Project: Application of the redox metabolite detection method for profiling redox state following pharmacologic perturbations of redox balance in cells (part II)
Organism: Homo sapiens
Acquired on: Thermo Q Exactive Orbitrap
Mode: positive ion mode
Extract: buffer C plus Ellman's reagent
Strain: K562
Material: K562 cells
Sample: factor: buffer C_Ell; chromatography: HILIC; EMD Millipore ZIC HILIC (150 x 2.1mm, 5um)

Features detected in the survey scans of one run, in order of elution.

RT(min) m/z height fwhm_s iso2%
18.56 352.899 6.8e4 11 -
18.56 480.821 6.2e4 11 -
18.56 312.907 6.1e4 17 -
18.56 398.840 5.8e4 11 -
18.56 398.872 5.7e4 24 -
18.59 484.843 8.2e4 9 -
18.59 444.851 7.4e4 9 -
18.59 590.807 6.8e4 11 -
18.59 524.836 5.7e4 9 -
18.59 550.814 5.5e4 9 -
18.59 584.798 5.2e4 9 -
18.67 89.107 1.1e5 28 -
18.67 217.104 6.0e4 11 -
18.67 123.117 5.2e4 61 -
18.70 256.058 1.1e5 9 -
18.70 582.272 1.0e5 11 -
18.70 176.122 6.3e4 13 -
18.74 166.975 3.0e5 38 -
18.74 72.081 2.7e5 56 -
18.74 128.946 2.0e5 9 -
18.74 296.050 1.3e5 13 -
18.74 343.143 1.1e5 9 -
18.77 261.120 1.2e5 19 -
18.81 212.032 1.0e6 36 -
18.81 179.106 1.5e5 525 -
18.81 162.953 7.0e4 9 -
18.85 800.810 9.3e5 23 -
18.85 837.727 3.2e5 6 -
18.85 959.755 3.0e5 19 -
18.85 128.968 2.8e5 21 -
18.85 593.329 2.6e5 21 -
18.85 677.311 2.5e5 9 -
18.85 128.943 2.4e5 26 -
18.85 772.282 2.1e5 13 -
18.85 731.756 1.9e5 9 -
18.85 510.849 1.7e5 9 -
18.85 317.191 1.5e5 11 -
18.85 275.031 1.1e5 9 -
18.85 635.320 1.1e5 9 -
18.88 707.810 1.1e6 19 -
18.88 623.827 1.0e6 21 -
18.88 928.756 9.5e5 21 -
18.88 398.884 8.8e5 19 -
18.88 643.837 8.3e5 21 -
18.88 448.849 8.2e5 21 -
18.88 727.819 7.8e5 17 -
18.88 802.782 7.6e5 21 -
18.88 487.841 7.5e5 21 -
18.88 771.782 7.0e5 21 -
18.88 932.701 7.0e5 19 -
18.88 234.929 6.4e5 17 -
18.88 425.867 6.3e5 21 -
18.88 884.791 6.0e5 21 -
18.88 769.809 5.8e5 21 -
18.88 968.774 5.6e5 19 -
18.88 954.682 5.6e5 21 -
18.88 848.718 5.4e5 19 -
18.88 610.863 5.3e5 21 -
18.88 274.925 5.2e5 21 -
18.88 762.764 4.9e5 21 -
18.88 870.701 4.8e5 21 -
18.88 274.897 4.7e5 23 -
18.88 234.927 4.6e5 11 -
18.88 554.814 4.3e5 23 -
18.88 571.849 4.0e5 21 -
18.88 853.791 3.7e5 21 -
18.88 877.746 3.6e5 13 -
18.88 465.885 2.8e5 21 -
18.88 866.723 2.6e5 9 -
18.88 815.745 2.5e5 28 -
18.88 157.083 2.2e5 23 -
18.88 594.831 2.2e5 21 -
18.88 770.311 2.0e5 11 -
18.88 73.196 2.0e5 15 -
18.88 865.283 1.9e5 8 -
18.88 235.013 1.7e5 23 -
18.88 72.758 1.3e5 17 -
18.88 425.287 1.2e5 11 -
18.88 73.196 1.2e5 9 -
18.88 75.200 1.2e5 21 -
18.88 72.757 1.0e5 19 -
18.88 80.084 9.2e4 11 -
18.92 696.819 1.0e6 21 -
18.92 583.809 1.0e6 17 -
18.92 687.800 9.5e5 19 -
18.92 667.792 8.7e5 17 -
18.92 718.801 8.7e5 21 -
18.92 685.827 8.7e5 17 -
18.92 656.801 8.2e5 21 -
18.92 749.800 7.9e5 19 -
18.92 128.946 7.2e5 15 -
18.92 645.809 7.2e5 17 -
18.92 559.855 7.1e5 17 -
18.92 833.783 6.9e5 19 -
18.92 866.756 6.5e5 17 -
18.92 711.754 6.0e5 17 -
18.92 234.907 5.3e5 28 -
18.92 358.917 5.1e5 26 -
18.92 888.740 4.4e5 13 -
18.92 835.756 4.3e5 13 -
18.92 753.745 3.2e5 19 -
18.92 371.881 2.9e5 21 -
18.92 908.745 2.7e5 19 -
18.92 444.872 2.5e5 23 -
18.92 784.742 2.4e5 6 -
18.92 919.736 2.3e5 15 -
18.92 307.895 2.1e5 5 -
18.92 719.302 2.1e5 19 -
18.92 646.311 2.1e5 15 -
18.92 606.292 1.9e5 17 -
18.92 686.329 1.9e5 19 -
18.92 436.356 1.9e5 17 -
18.92 972.718 1.6e5 15 -
18.92 128.754 1.6e5 21 -
18.92 77.643 1.4e5 13 -
18.92 234.822 1.3e5 28 -
18.92 75.199 1.3e5 19 -
18.95 466.841 1.1e6 21 -
18.95 844.773 1.1e6 19 -
18.95 603.819 1.0e6 19 -
18.95 212.935 9.9e5 26 -
18.95 791.791 7.8e5 19 -
18.95 729.792 7.3e5 19 -
18.95 950.737 5.7e5 21 -
18.95 740.783 5.4e5 19 -
18.95 855.764 5.4e5 19 -
18.95 709.783 5.3e5 21 -
18.95 793.765 5.2e5 15 -
18.95 674.836 5.1e5 19 -
18.95 897.755 5.0e5 17 -
18.95 751.772 4.6e5 21 -
18.95 864.783 4.4e5 21 -
18.95 694.846 4.0e5 26 -
18.95 509.849 3.8e5 21 -
18.95 426.867 3.8e5 21 -
18.95 572.803 3.6e5 13 -
18.95 939.745 3.5e5 21 -
18.95 517.864 3.4e5 23 -
18.95 340.860 3.4e5 26 -
18.95 700.765 3.2e5 15 -
18.95 795.736 3.0e5 15 -
18.95 447.347 2.8e5 17 -
18.95 689.773 2.7e5 21 -
18.95 778.828 2.7e5 15 -
18.95 102.974 2.5e5 21 -
18.95 542.320 2.2e5 21 -
18.95 758.818 2.2e5 17 -
18.95 540.347 2.1e5 11 -
18.95 943.687 2.1e5 19 -
18.95 70.754 1.9e5 19 -
18.95 948.763 1.9e5 13 -
18.95 84.963 1.5e5 15 -
18.95 80.085 1.4e5 15 -
18.95 506.873 1.4e5 9 -
18.95 584.311 1.2e5 13 -
18.99 612.836 1.1e6 21 -
18.99 634.819 1.1e6 21 -
18.99 477.846 9.5e5 17 -
18.99 601.846 9.0e5 23 -
18.99 413.859 8.5e5 21 -
18.99 528.855 8.4e5 19 -
18.99 780.801 8.4e5 21 -
18.99 488.838 7.8e5 19 -
18.99 455.864 6.8e5 19 -
18.99 413.872 6.6e5 26 -
18.99 360.877 6.5e5 26 -
18.99 813.773 6.4e5 21 -
18.99 678.774 5.4e5 15 -
18.99 128.992 5.4e5 19 -
18.99 811.801 5.2e5 21 -
18.99 274.935 4.6e5 23 -
18.99 910.721 4.5e5 21 -
18.99 274.922 4.4e5 19 -
18.99 917.765 4.3e5 19 -
18.99 582.338 3.5e5 17 -
18.99 590.855 3.1e5 26 -
18.99 990.755 3.0e5 19 -
18.99 895.782 2.8e5 17 -
18.99 822.740 2.7e5 19 -
18.99 128.962 2.6e5 19 -
18.99 170.950 2.5e5 28 -
18.99 509.348 2.2e5 17 -
18.99 781.302 2.1e5 11 -
18.99 700.795 2.1e5 19 -
18.99 976.664 2.1e5 17 -
18.99 526.830 2.1e5 17 -
18.99 657.301 1.9e5 9 -
18.99 616.813 1.9e5 19 -
18.99 699.292 1.7e5 19 -
18.99 551.338 1.6e5 11 -
18.99 859.709 1.5e5 23 -
18.99 842.798 1.3e5 9 -
18.99 357.908 1.1e5 9 -
18.99 77.640 9.8e4 11 -
18.99 86.973 6.8e4 13 -
19.02 625.785 6.5e5 19 -
19.02 875.774 6.0e5 23 -
19.02 886.764 4.9e5 23 -
19.02 572.820 3.0e5 17 -
19.02 666.320 2.3e5 19 -
